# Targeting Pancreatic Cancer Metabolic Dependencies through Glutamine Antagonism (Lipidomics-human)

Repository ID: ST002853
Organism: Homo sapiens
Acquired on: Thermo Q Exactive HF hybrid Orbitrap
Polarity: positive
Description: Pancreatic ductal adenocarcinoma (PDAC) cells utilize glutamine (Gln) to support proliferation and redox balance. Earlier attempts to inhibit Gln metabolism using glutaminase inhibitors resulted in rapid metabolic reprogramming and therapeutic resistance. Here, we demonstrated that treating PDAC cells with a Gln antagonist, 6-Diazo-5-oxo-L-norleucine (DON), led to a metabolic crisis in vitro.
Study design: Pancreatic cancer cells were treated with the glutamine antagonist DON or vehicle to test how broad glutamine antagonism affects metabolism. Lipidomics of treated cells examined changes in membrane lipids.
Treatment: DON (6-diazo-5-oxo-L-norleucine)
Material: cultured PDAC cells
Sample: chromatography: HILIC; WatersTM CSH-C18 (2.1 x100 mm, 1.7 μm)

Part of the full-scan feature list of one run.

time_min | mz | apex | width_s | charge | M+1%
3.43 | 82.0145 | 3.0e4 | 32 | - | -
3.45 | 225.0149 | 3.9e4 | 16 | - | -
3.45 | 165.1136 | 3.3e4 | 19 | - | -
3.45 | 217.1072 | 3.2e4 | 20 | - | -
3.45 | 154.0863 | 2.9e4 | 35 | - | -
3.45 | 196.0756 | 2.8e4 | 18 | - | -
3.47 | 165.0482 | 1.7e5 | 13 | - | -
3.47 | 136.0216 | 9.6e4 | 21 | - | -
3.47 | 326.3775 | 4.5e4 | 48 | - | -
3.47 | 171.0765 | 4.1e4 | 25 | - | -
3.47 | 160.0539 | 2.4e4 | 14 | - | -
3.49 | 190.0532 | 1.4e5 | 23 | - | -
3.49 | 124.0412 | 3.9e4 | 34 | - | -
3.49 | 248.0584 | 2.6e4 | 14 | - | -
3.49 | 333.9538 | 2.5e4 | 40 | - | -
3.51 | 221.1697 | 1.1e5 | 43 | - | -
3.51 | 267.1448 | 8.6e4 | 30 | - | -
3.51 | 129.0660 | 6.7e4 | 37 | - | -
3.51 | 218.0811 | 6.5e4 | 31 | - | -
3.51 | 204.2264 | 4.8e4 | 37 | - | -
3.53 | 194.0604 | 7.1e4 | 26 | - | -
3.53 | 103.0870 | 6.7e4 | 19 | - | -
3.53 | 212.1496 | 6.0e4 | 16 | - | -
3.56 | 162.0584 | 5.4e4 | 29 | - | -
3.56 | 160.0757 | 3.7e4 | 17 | - | -
3.56 | 145.0134 | 3.0e4 | 40 | - | -
3.58 | 121.4890 | 2.8e4 | 26 | - | -
3.60 | 124.0759 | 3.2e4 | 32 | - | -
3.62 | 227.1752 | 9.1e4 | 27 | - | -
3.62 | 212.0388 | 6.6e4 | 19 | - | -
3.64 | 270.3150 | 1.0e5 | 40 | - | -
3.64 | 208.1180 | 7.0e4 | 23 | - | -
3.64 | 226.0836 | 5.3e4 | 16 | - | -
3.64 | 189.1235 | 4.7e4 | 30 | - | -
3.64 | 331.9558 | 4.6e4 | 63 | - | -
3.64 | 221.6715 | 2.3e4 | 40 | - | -
3.66 | 121.5115 | 3.5e4 | 17 | - | -
3.66 | 126.0915 | 3.4e4 | 44 | - | -
3.66 | 77.7651 | 2.8e4 | 9 | - | -
3.71 | 199.0754 | 1.3e5 | 40 | 1 | 12
